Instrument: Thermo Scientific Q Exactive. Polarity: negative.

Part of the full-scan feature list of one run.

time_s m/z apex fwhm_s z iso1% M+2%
933 630.818 5.2e4 8 - - -
933 98.956 3.7e4 8 - - -
933 134.895 2.8e5 10 - - -
933 194.937 1.5e5 5 - - -
933 510.858 1.4e5 8 - - -
933 532.840 7.1e4 11 - - -
933 198.893 6.5e4 4 - - -
933 116.983 5.6e4 126 - - -
933 178.884 4.3e4 5 - - -
933 122.994 4.0e4 15 - - -
933 135.895 3.9e4 7 - - -
933 546.930 2.9e4 12 - - -
933 256.910 2.9e4 3 - - -
934 294.871 4.6e4 4 - - -
934 80.963 4.1e4 17 - - -
934 149.065 3.3e4 9 - - -
934 352.213 3.0e4 11 - - -
934 488.877 1.3e5 5 - - -
934 132.946 1.1e5 4 - - -
934 140.035 3.7e4 13 - - -
934 184.985 2.9e4 23 - - -
935 334.880 2.5e5 21 - - -
935 352.890 1.5e5 22 - - -
935 512.822 1.4e5 8 - - -
935 432.856 1.1e5 9 - - -
935 610.800 7.3e4 5 - - -
935 608.836 6.8e4 6 - - -
935 414.846 6.2e4 8 - - -
935 534.804 6.0e4 15 - - -
935 158.925 5.5e4 6 - - -
935 586.854 5.5e4 5 - - -
935 644.907 3.8e4 5 - - -
935 354.838 3.4e4 4 - - -
935 376.926 3.2e4 16 - - -
935 294.927 3.1e4 7 - - -
936 122.025 1.5e5 4 - - -
936 116.935 5.7e4 25 - - -
936 632.781 5.3e4 7 - - -
936 138.980 2.1e5 4 - - -
936 96.976 1.0e5 21 - - -
936 134.097 5.0e4 7 - - -
936 168.066 4.9e4 11 - - -
936 141.030 4.4e4 14 - - -
936 154.087 3.7e4 2 - - -
937 120.041 5.9e4 31 - - -
937 78.981 5.2e4 10 - - -
937 157.994 3.3e4 10 - - -
937 156.998 1.7e5 8 - - -
938 122.025 1.6e5 4 - - -
938 169.098 1.4e5 4 - - -
938 150.056 1.1e5 5 - - -
938 127.051 9.6e4 36 - - -
938 197.093 8.7e4 14 - - -
938 123.036 6.6e4 2 - - -
938 473.218 5.8e4 8 - - -
938 271.228 5.5e4 14 - - -
938 262.093 4.3e4 6 - - -
938 202.072 4.2e4 6 - - -
938 145.098 3.5e4 12 - - -
938 194.093 3.3e4 4 - - -
938 326.110 3.2e4 15 - - -
938 115.051 3.1e4 6 - - -
938 133.077 2.7e4 2 - - -
938 190.072 2.7e4 14 - - -
939 116.044 6.0e4 92 - - -
939 187.072 3.5e4 22 - - -
939 236.903 1.3e5 46 - - -
939 394.846 5.6e4 31 - - -
939 155.063 4.8e4 15 - - -
940 454.838 8.2e4 44 - - -
940 105.955 3.1e4 38 - - -
940 78.936 3.4e4 34 - - -
942 135.045 2.1e5 17 - - -
942 118.993 1.7e5 2 - - -
942 181.062 5.9e4 5 - - -
942 227.165 3.9e4 4 - - -
942 201.113 2.9e4 32 - - -
942 249.149 2.8e4 5 - - -
943 299.201 3.4e4 23 - - -
944 278.949 8.1e4 79 - - -
945 182.988 2.8e4 8 - - -
946 156.998 2.3e5 10 - - -
946 265.075 3.3e4 84 - - -
946 122.025 1.5e5 13 - - -
946 158.082 1.2e5 3 - - -
946 173.082 7.3e4 4 - - -
946 135.044 6.7e4 5 - - -
946 78.981 3.2e4 42 - - -
946 129.031 3.1e4 6 - - -
946 156.067 3.0e4 64 - - -
946 130.135 3.0e4 3 - - -
946 145.098 2.8e4 7 - - -
946 180.066 2.6e4 22 - - -
947 164.072 2.2e5 4 - - -
947 98.967 1.8e5 5 - - -
947 118.051 1.6e5 4 - - -
947 94.990 1.4e5 2 - - -
947 131.035 1.2e5 8 - - -
947 88.004 1.2e5 13 - - -
947 123.036 6.9e4 7 - - -
947 120.988 6.5e4 4 - - -
947 121.041 4.9e4 22 - - -
947 130.059 4.0e4 66 - - -
947 92.034 3.1e4 8 - - -
947 144.030 2.8e4 61 - - -
947 186.113 2.8e4 7 - - -
947 138.031 2.6e4 18 - - -
948 110.025 1.2e5 30 - - -
948 82.041 6.4e4 15 - - -
948 225.098 4.3e4 4 - - -
948 168.066 3.3e4 5 - - -
950 106.041 1.9e5 7 - - -
951 438.853 3.0e4 45 - - -
952 154.940 5.3e4 13 - - -
952 205.160 2.8e4 20 - - -
953 315.879 3.2e4 46 - - -
954 108.046 2.8e5 2 - - -
954 144.045 2.8e5 2 - - -
954 122.025 2.4e5 2 - - -
954 146.063 2.3e5 2 - - -
954 235.181 1.8e5 2 - - -
954 132.057 1.8e5 2 - - -
954 151.088 1.7e5 3 - - -
954 120.067 1.6e5 3 - - -
954 135.045 1.6e5 11 - - -
954 124.052 1.5e5 2 - - -
954 165.067 1.5e5 2 - - -
954 185.093 1.4e5 3 - - -
954 111.056 1.3e5 2 - - -
954 150.056 1.3e5 3 - - -
954 224.165 1.3e5 2 - - -
954 169.098 1.3e5 3 - - -
954 151.051 1.2e5 3 - - -
954 97.041 1.1e5 23 - - -
954 125.036 1.1e5 4 - - -
954 139.051 1.0e5 5 - - -
954 109.030 1.0e5 4 - - -
954 118.030 9.4e4 3 - - -
954 155.082 9.4e4 3 - - -
954 138.067 8.8e4 2 - - -
954 125.024 8.4e4 4 - - -
954 153.067 8.3e4 4 - - -
954 107.036 8.3e4 2 - - -
954 141.067 8.1e4 4 - - -
954 137.072 8.0e4 2 - - -
954 172.098 8.0e4 2 - - -
954 165.078 7.4e4 4 - - -
954 92.025 7.1e4 4 - - -
954 138.056 6.9e4 2 - - -
954 135.056 6.6e4 3 - - -
954 145.067 6.2e4 3 - - -
954 152.083 6.0e4 4 - - -
954 167.082 5.9e4 12 - - -
954 133.997 5.7e4 4 - - -
954 149.072 5.7e4 4 - - -
954 187.134 5.4e4 4 - - -
954 194.082 5.0e4 6 - - -
954 105.046 4.1e4 21 - - -
954 169.062 4.0e4 14 - - -
954 154.051 3.7e4 41 - - -
954 100.040 3.2e4 29 - - -
954 191.108 3.1e4 49 - - -
954 166.062 3.1e4 8 - - -
954 194.093 2.9e4 12 - - -
954 126.020 2.8e4 8 - - -
954 134.025 2.8e4 8 - - -
955 243.098 3.7e4 4 - - -
955 234.976 2.9e4 9 - - -
955 181.009 2.9e4 11 - - -
955 314.880 2.5e5 95 - - -
955 96.939 1.7e5 11 - - -
955 332.891 8.3e4 75 - - -
955 155.064 5.2e4 11 - - -
955 255.913 4.4e4 70 - - -
955 161.022 3.0e4 16 - - -
955 498.845 2.8e4 20 - - -
955 113.989 2.7e4 2 - - -
956 141.071 3.6e4 9 - - -
957 414.865 2.7e4 11 - - -
958 98.974 1.7e5 90 - - -
958 119.047 3.5e4 8 - - -
959 122.042 3.2e4 36 - - -
960 164.072 2.3e5 17 - - -
960 167.082 3.9e4 28 - - -
960 145.098 3.8e4 15 - - -
960 155.046 3.3e4 4 - - -
961 118.051 1.6e5 33 - - -
961 100.040 2.8e4 22 - - -
961 136.051 2.8e4 5 - - -
961 94.991 8.0e4 8 - - -
961 175.072 4.0e4 4 - - -
961 119.996 2.8e4 16 - - -
961 89.052 2.7e4 15 - - -
962 119.077 2.7e5 6 - - -
963 272.924 1.2e5 97 - - -
963 276.895 8.6e4 122 - - -
963 378.886 4.0e4 63 - - -
963 296.869 2.7e4 85 - - -
964 120.041 4.0e4 5 - - -
964 476.820 2.6e4 23 - - -
